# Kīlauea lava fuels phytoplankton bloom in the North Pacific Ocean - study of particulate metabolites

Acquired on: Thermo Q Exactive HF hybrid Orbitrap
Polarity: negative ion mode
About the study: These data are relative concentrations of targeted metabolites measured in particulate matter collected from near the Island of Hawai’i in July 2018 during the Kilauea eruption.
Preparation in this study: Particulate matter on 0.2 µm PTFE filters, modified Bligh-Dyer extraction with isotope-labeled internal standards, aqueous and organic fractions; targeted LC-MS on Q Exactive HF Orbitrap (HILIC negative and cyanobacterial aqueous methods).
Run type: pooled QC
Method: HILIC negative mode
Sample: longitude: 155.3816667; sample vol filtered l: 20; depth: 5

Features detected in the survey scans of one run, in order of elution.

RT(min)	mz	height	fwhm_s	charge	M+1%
7.38	161.0449	1.2e5	34	-	-
7.38	343.0639	1.1e5	12	-	-
7.38	119.0339	8.6e4	5	-	-
7.38	170.0816	7.2e4	31	-	-
7.39	61.0094	1.2e5	52	-	-
7.39	147.0291	7.2e4	9	-	-
7.41	137.0266	9.4e4	11	-	-
7.41	199.1699	6.5e4	25	-	-
7.42	131.0834	2.7e5	18	-	-
7.42	106.9797	2.5e5	12	-	-
7.42	135.0290	9.1e4	14	-	-
7.44	125.9898	9.3e4	14	-	-
7.46	129.0377	1.2e5	13	-	-
7.46	338.9102	7.6e4	13	-	-
7.46	129.0911	6.9e4	18	-	-
7.47	95.9830	3.0e5	33	-	-
7.47	213.0736	2.6e5	7	-	-
7.47	128.9929	2.2e5	11	-	-
7.47	129.0013	7.9e4	9	-	-
7.48	151.0617	3.4e5	22	-	-
7.48	93.0334	2.9e5	86	-	-
7.48	227.2013	1.2e5	26	-	-
7.50	61.0022	2.6e5	6	-	-
7.50	302.0009	2.0e5	10	-	-
7.52	140.0707	1.0e5	78	-	-
7.52	108.9864	1.0e5	33	-	-
7.53	325.0283	1.2e5	12	-	-
7.53	61.0042	1.2e5	17	-	-
7.55	60.9801	1.3e5	10	-	-
7.56	242.1035	6.7e4	8	-	-
7.58	426.8395	8.3e4	13	-	-
7.59	184.0068	1.0e5	24	-	-
7.59	265.1483	9.4e4	8	-	-
7.59	115.0390	5.9e4	4	-	-
7.61	61.0270	2.0e5	89	-	-
7.63	91.0290	1.0e5	7	-	-
7.64	266.0897	1.1e5	15	-	-
7.64	235.1212	9.3e4	18	-	-
7.64	137.9396	7.9e4	12	-	-
7.66	154.0865	9.2e4	9	-	-
7.66	199.1699	9.1e4	55	-	-
7.67	272.8836	1.2e5	45	-	-
7.67	312.9823	1.1e5	9	-	-
7.67	336.3280	9.4e4	10	-	-
7.70	61.0169	1.9e5	13	-	-
7.70	298.9569	1.4e5	37	-	-
7.70	60.9665	1.2e5	8	-	-
7.72	109.0049	2.5e5	16	-	-
7.72	227.7390	1.4e5	43	-	-
7.72	148.9610	1.1e5	15	-	-
7.73	348.8699	1.8e5	52	-	-
7.73	88.0029	6.1e4	8	-	-
7.75	155.0011	1.9e5	11	-	-
7.77	60.9789	1.3e5	11	-	-
7.77	105.9349	1.3e5	28	-	-
7.77	84.0079	1.2e5	46	-	-
7.77	376.9343	1.1e5	18	-	-
7.77	60.8719	1.0e5	7	-	-
7.77	148.1124	6.3e4	10	-	-
7.77	212.8343	6.2e4	8	-	-
7.78	152.9704	8.7e4	37	-	-
7.80	60.9572	1.5e5	23	-	-
7.80	133.9841	6.7e4	6	-	-
7.81	77.9684	2.3e5	64	-	-
7.81	338.9098	8.4e4	43	-	-
7.83	267.0739	3.6e5	19	-	-
7.83	336.3277	9.8e4	17	-	-
7.83	122.9747	7.5e4	8	-	-
7.83	127.8963	6.8e4	14	-	-
7.84	78.9657	2.0e5	144	-	-
7.84	152.0345	8.6e4	26	-	-
7.86	109.0397	2.9e5	10	-	-
7.86	132.0557	2.4e5	6	-	-
7.86	61.0023	1.5e5	6	-	-
7.86	135.0302	8.5e4	9	-	-
7.86	265.1483	8.1e4	17	-	-
7.86	117.0910	7.0e4	11	-	-
7.87	411.0902	6.8e4	6	-	-
7.89	206.1012	8.1e4	19	-	-
7.89	134.9809	7.3e4	12	-	-
7.90	154.0865	8.3e4	17	-	-
7.90	311.1694	7.3e4	7	-	-
7.90	96.0079	6.1e4	7	-	-
7.92	129.0911	1.0e5	7	-	-
7.92	60.9742	9.1e4	13	-	-
7.92	473.2829	7.2e4	22	-	-
7.92	137.0266	6.9e4	9	-	-
7.92	196.9031	5.7e4	11	-	-
7.94	61.1146	3.4e5	17	-	-
7.94	116.9490	8.7e4	15	-	-
7.95	83.0239	2.3e5	7	-	-
7.95	203.0823	2.0e5	19	-	-
7.95	117.0397	1.0e5	32	-	-
7.95	228.0700	9.9e4	47	-	-
7.95	227.2013	8.4e4	27	-	-
7.97	292.8919	2.0e5	45	-	-
7.97	210.9315	1.8e5	22	-	-
7.98	377.1430	5.9e4	12	-	-
8.01	61.0270	1.8e5	18	-	-
8.01	293.1767	1.0e5	38	-	-
8.01	136.0394	7.5e4	11	-	-
8.03	233.9242	9.1e4	24	-	-
8.03	146.0449	8.5e4	7	-	-
8.03	302.0007	8.3e4	5	-	-
8.03	120.0444	6.6e4	9	-	-
8.03	165.0185	6.4e4	13	-	-
8.03	116.9490	6.3e4	18	-	-
8.03	212.8723	5.6e4	24	-	-
8.04	174.9541	2.4e5	52	-	-
8.04	190.9745	6.4e4	19	-	-
8.06	268.0714	2.1e5	51	-	-
8.06	102.0549	1.6e5	42	-	-
8.06	212.9375	1.2e5	36	-	-
8.07	214.0798	2.9e5	67	-	-
8.07	155.9461	2.7e5	49	-	-
8.07	60.8709	2.4e5	6	-	-
8.07	132.0557	1.5e5	5	-	-
8.07	310.9024	1.4e5	35	-	-
8.07	136.9358	8.6e4	33	-	-
8.07	133.9842	8.2e4	26	-	-
8.07	109.0048	6.5e4	6	-	-
8.07	211.2819	5.9e4	10	-	-
8.09	61.0043	1.2e5	14	-	-
8.09	192.9109	7.7e4	11	-	-
8.09	159.0658	5.8e4	8	-	-
8.11	212.8345	7.2e4	15	-	-
8.11	313.9314	6.9e4	9	-	-
8.12	72.9919	9.3e4	41	-	-
8.12	135.0289	8.5e4	17	-	-
8.14	227.7356	1.3e5	18	-	-
8.14	137.0266	6.3e4	9	-	-
8.15	137.9396	8.7e4	34	-	-
8.17	134.9596	3.2e5	46	-	-
8.17	242.0784	1.3e5	16	-	-
8.17	61.0367	8.0e4	8	-	-
8.17	325.1847	6.5e4	6	-	-
8.18	61.0358	1.7e5	20	-	-
8.18	60.9793	1.1e5	28	-	-
8.18	178.0364	8.8e4	12	-	-
8.18	311.1692	6.9e4	9	-	-
8.20	156.9433	1.8e5	94	-	-
8.20	125.8990	1.4e5	18	-	-
8.20	286.9124	1.2e5	29	-	-
8.20	302.0009	1.1e5	10	-	-
8.20	174.9615	1.0e5	6	-	-
8.21	60.9475	2.1e5	28	-	-
8.21	61.0270	1.6e5	17	-	-
8.21	152.0345	1.1e5	15	-	-
8.23	132.9834	2.3e5	48	-	-
8.24	108.9954	1.0e5	6	-	-
8.24	95.9750	9.7e4	25	-	-
8.24	364.5758	6.6e4	8	-	-
8.26	88.0029	5.4e4	14	-	-
8.27	192.9108	6.1e4	6	-	-
8.27	473.2835	6.1e4	4	-	-
8.27	136.9571	5.4e4	9	-	-
8.30	61.0042	1.4e5	14	-	-
8.30	60.9665	1.2e5	12	-	-
8.32	60.9802	8.5e4	5	-	-
8.32	157.0114	7.2e4	5	-	-
8.33	346.8722	3.0e5	37	-	-
8.33	119.0338	6.0e4	15	-	-
8.37	129.0911	6.1e4	20	-	-
8.38	133.0146	3.0e5	10	-	-
8.38	101.0233	1.7e5	16	-	-
8.40	190.0214	1.0e5	10	-	-
8.40	283.1301	7.0e4	8	-	-
8.43	61.1123	9.1e4	8	-	-
8.44	60.8694	3.4e5	31	-	-
8.44	61.1146	3.4e5	13	-	-
8.44	227.2011	5.9e4	4	-	-
8.47	258.7824	1.1e5	12	-	-
8.47	229.9682	1.1e5	6	-	-
8.49	231.9660	8.2e4	9	-	-
8.50	61.0019	2.3e5	5	-	-
8.50	61.0097	1.1e5	31	-	-
8.52	333.8596	1.0e5	9	-	-
8.52	220.8936	7.8e4	7	-	-
8.56	213.0736	2.5e5	6	-	-
8.56	176.8490	1.1e5	30	-	-
8.58	308.6766	6.3e4	6	-	-
8.59	60.9796	1.4e5	19	-	-
8.59	178.8478	9.2e4	17	-	-
8.59	116.0706	8.0e4	8	-	-
8.59	182.8398	6.8e4	9	-	-
8.61	394.8177	3.4e5	42	-	-
8.61	223.8936	1.5e5	27	-	-
8.61	219.8978	1.2e5	38	-	-
8.62	221.8956	2.6e5	28	-	-
8.62	179.8436	1.7e5	39	-	-
8.62	60.9665	1.0e5	10	-	-
8.64	214.0808	2.2e5	41	-	-
8.64	61.0168	1.8e5	11	-	-
8.64	61.0359	1.8e5	25	-	-
8.64	181.8416	1.8e5	40	-	-
8.64	358.8564	1.3e5	26	-	-
8.64	179.8668	8.3e4	17	-	-
8.65	294.6908	1.3e5	35	-	-
8.65	171.1384	7.1e4	15	-	-
8.67	376.8667	1.5e5	23	-	-
8.67	227.7342	1.2e5	28	3	67
8.67	368.6441	8.8e4	6	-	-
8.68	154.9466	8.6e4	7	-	-
8.70	78.9046	1.0e5	19	-	-
8.70	386.6409	8.4e4	6	-	-
8.71	290.0071	2.5e5	31	-	-
8.71	255.8818	2.5e5	36	-	-
8.71	227.7390	1.4e5	36	-	-
8.71	117.0397	1.0e5	54	-	-
8.71	152.0344	8.7e4	13	-	-
8.75	374.8691	1.7e5	18	-	-
8.75	256.8791	1.7e5	51	-	-
8.75	61.0093	1.2e5	32	-	-
8.75	282.7124	1.1e5	14	-	-
8.75	276.7184	1.0e5	24	-	-
8.76	446.5588	1.9e5	20	1	36
8.76	444.5608	1.2e5	12	-	-
8.78	278.7163	2.5e5	17	-	-
8.78	151.0253	1.3e5	15	-	-
8.78	364.6477	9.9e4	16	-	-
8.79	280.7143	2.3e5	30	-	-
8.79	253.8838	2.2e5	52	-	-
8.79	78.9306	1.0e5	32	-	-
8.79	79.0985	9.8e4	13	-	-
8.79	78.7374	9.1e4	14	-	-
8.79	81.1034	8.8e4	20	-	-
8.79	116.0707	6.5e4	7	-	-
8.81	61.0270	2.0e5	27	-	-
8.81	307.6777	1.7e5	47	-	-
8.82	299.6855	3.2e5	48	-	-
8.82	124.1209	1.7e5	21	-	-
8.82	306.6784	1.5e5	43	-	-
8.82	228.0699	9.8e4	34	-	-
8.84	155.0012	3.2e5	11	-	-
8.84	356.8582	1.0e5	26	-	-
8.84	338.8222	9.1e4	8	-	-
8.85	448.5569	1.9e5	15	-	-
8.85	450.5547	1.4e5	14	-	-
8.85	348.7068	8.6e4	13	-	-
8.87	473.8270	1.2e5	23	-	-
8.87	475.8250	1.1e5	23	-	-
8.87	196.0645	1.1e5	12	-	-
8.87	136.9084	8.2e4	15	-	-
8.89	214.0810	2.7e5	14	-	-
8.89	226.7607	2.1e5	28	-	-
8.89	302.6823	1.8e5	47	-	-
8.89	227.7358	1.5e5	28	-	-
8.89	80.9021	1.3e5	37	-	-
8.89	382.6452	9.6e4	22	-	-
8.89	78.9047	9.4e4	7	-	-
8.89	178.8477	7.9e4	9	-	-
8.89	96.9836	7.8e4	11	-	-
8.90	322.7274	2.4e5	26	-	-
8.90	200.8225	1.8e5	34	-	-
8.90	386.6409	1.5e5	10	-	-
8.90	260.8114	1.3e5	13	-	-
8.90	366.6455	1.2e5	29	-	-
8.90	61.0034	1.0e5	8	-	-
8.92	258.8136	1.7e5	19	-	-
8.92	177.8688	1.6e5	23	-	-
8.93	303.8868	7.1e4	6	-	-
8.95	300.6838	2.3e5	38	-	-
8.95	384.6431	1.5e5	23	-	-
8.95	324.7251	1.2e5	20	-	-
8.95	364.6476	1.0e5	7	-	-
8.95	256.8158	9.1e4	7	-	-
8.95	115.0390	8.0e4	23	-	-
8.96	320.7294	2.2e5	16	-	-
8.96	202.8204	1.4e5	22	-	-
8.96	198.8248	9.6e4	17	-	-
8.96	138.9063	7.0e4	11	-	-
8.98	109.0396	2.4e5	11	-	-
8.98	61.0169	1.4e5	20	-	-
8.98	152.0345	1.0e5	32	-	-
8.99	129.0912	8.3e4	6	-	-
9.01	171.8470	2.7e5	39	-	-
9.01	256.0862	1.7e5	41	-	-
9.01	80.9291	6.3e4	9	-	-
9.02	266.7419	8.2e4	10	-	-
9.02	171.1383	7.1e4	26	-	-
9.04	211.2819	5.6e4	9	-	-
9.06	151.0253	1.1e5	12	-	-
9.07	60.9668	1.2e5	11	-	-
9.07	227.7330	1.0e5	46	-	-
9.07	283.6373	8.2e4	42	-	-
9.07	196.8976	6.5e4	5	-	-
9.07	283.6296	6.5e4	32	-	-
9.09	304.6806	2.2e5	51	-	-
9.09	218.8960	1.2e5	11	-	-
9.10	114.0550	2.1e5	15	-	-
9.12	258.7825	1.2e5	17	-	-
9.12	115.0391	7.9e4	8	-	-
9.12	256.7847	6.7e4	6	-	-
9.12	87.0076	6.5e4	9	-	-
9.13	89.0232	1.2e5	38	-	-
9.15	214.0818	2.0e5	12	-	-
9.15	282.0847	1.5e5	13	-	-
9.15	239.1401	1.1e5	18	-	-
9.15	308.6765	8.1e4	7	-	-
9.15	60.9738	7.0e4	6	-	-
9.15	152.9703	5.9e4	12	-	-
9.16	60.9474	2.0e5	26	-	-
9.16	121.0989	1.5e5	12	-	-
9.16	268.7396	7.4e4	13	-	-
9.16	160.9785	6.8e4	8	-	-
9.16	199.1699	5.7e4	5	-	-
9.18	102.9876	2.5e5	43	-	-
9.18	60.9797	1.0e5	17	-	-
9.18	61.0089	8.8e4	19	-	-
9.18	242.1034	7.2e4	8	-	-
9.18	98.0236	5.5e4	11	-	-
9.18	150.9373	5.3e4	7	-	-
9.18	137.0265	4.7e4	7	-	-
9.19	134.9596	2.7e5	22	-	-
9.19	76.9902	2.7e5	76	-	-
9.19	287.0698	2.0e5	13	-	-
9.19	190.9745	1.0e5	19	-	-
9.19	96.9837	9.5e4	22	-	-
9.19	133.9842	9.0e4	28	-	-
9.19	201.1128	6.4e4	5	-	-
9.19	129.0911	6.3e4	9	-	-
9.21	132.9833	3.6e5	13	-	-
9.21	75.9934	2.5e5	81	-	-
9.21	134.9809	1.4e5	16	-	-
9.21	261.7295	1.1e5	4	-	-
9.21	102.0549	1.1e5	43	-	-
9.21	84.0079	8.0e4	12	-	-
9.21	206.9522	6.4e4	10	-	-
9.21	118.9653	5.8e4	7	-	-
9.21	140.9647	5.1e4	5	-	-
9.22	165.0186	1.7e5	24	-	-
9.22	259.7317	1.6e5	6	-	-
9.22	148.9610	1.4e5	19	-	-
9.24	257.7339	1.8e5	6	-	-
9.26	154.9466	3.4e5	12	-	-
9.26	125.8990	2.8e5	12	-	-
9.26	61.0019	2.6e5	6	-	-
9.26	214.0804	2.3e5	42	-	-
9.26	170.9962	1.7e5	15	-	-
9.26	215.7811	1.6e5	6	-	-
9.26	268.0715	1.4e5	23	-	-
9.26	127.8963	1.4e5	9	-	-
9.26	176.8167	1.4e5	12	-	-
9.26	60.9667	1.2e5	27	-	-
9.26	214.7831	9.2e4	5	-	-
9.26	211.7862	8.6e4	6	-	-
9.26	192.9720	5.7e4	8	-	-
9.26	192.9508	5.3e4	11	-	-
9.26	212.0175	5.0e4	6	-	-
9.27	194.9054	2.7e5	14	-	-
9.27	178.8146	2.2e5	14	-	-
9.27	213.7836	1.8e5	7	-	-
9.27	350.8676	1.6e5	10	-	-
9.27	60.9733	1.0e5	12	-	-
9.27	61.0096	9.2e4	32	-	-
9.27	63.9995	7.4e4	10	-	-
9.29	132.9833	3.3e5	10	-	-
9.29	211.2819	5.0e4	8	-	-
9.30	87.0076	4.7e4	8	-	-
9.32	61.1146	3.3e5	21	-	-
9.32	60.8694	3.0e5	23	-	-
9.32	180.8124	1.4e5	13	-	-
9.32	172.8298	7.3e4	19	-	-
9.32	115.0390	7.0e4	13	-	-
9.32	152.9259	6.7e4	24	-	-
9.33	142.0865	8.3e4	15	-	-
9.33	210.9376	6.4e4	23	-	-
9.33	239.1131	4.3e4	8	-	-
9.37	107.0352	2.7e5	5	-	-
9.37	132.0557	1.9e5	4	-	-
9.37	227.2014	5.9e4	9	-	-
9.37	128.0343	4.4e4	11	-	-
9.38	168.8355	1.4e5	17	-	-
9.38	136.8766	1.1e5	15	-	-
9.38	137.9396	4.6e4	9	-	-
9.40	138.8743	1.4e5	15	-	-
9.40	171.1383	6.4e4	14	-	-
9.41	258.9826	4.9e4	11	-	-
9.43	173.8282	1.0e5	18	-	-
9.43	61.0103	7.2e4	13	-	-
9.44	414.1636	1.7e5	17	-	-
9.44	260.9806	7.1e4	9	-	-
9.46	197.8075	9.6e4	29	-	-
9.46	129.0911	6.1e4	26	-	-
9.46	256.0595	4.1e4	10	-	-
9.47	135.8938	2.1e5	32	-	-
9.47	138.8592	1.4e5	46	-	-
9.47	182.9296	1.0e5	18	-	-
9.47	195.8106	8.4e4	16	-	-
9.47	226.9068	4.8e4	10	-	-
9.49	289.0699	3.4e5	13	-	-
9.49	170.8326	1.5e5	24	-	-
9.49	150.9496	1.1e5	27	-	-
9.49	216.0358	1.0e5	13	-	-
9.49	293.1764	8.9e4	44	-	-
9.49	184.9267	7.0e4	17	-	-
9.49	242.1036	7.0e4	13	-	-
9.49	84.0079	6.7e4	35	-	-
9.49	179.0557	6.4e4	9	-	-
9.50	253.0932	1.3e5	14	-	-
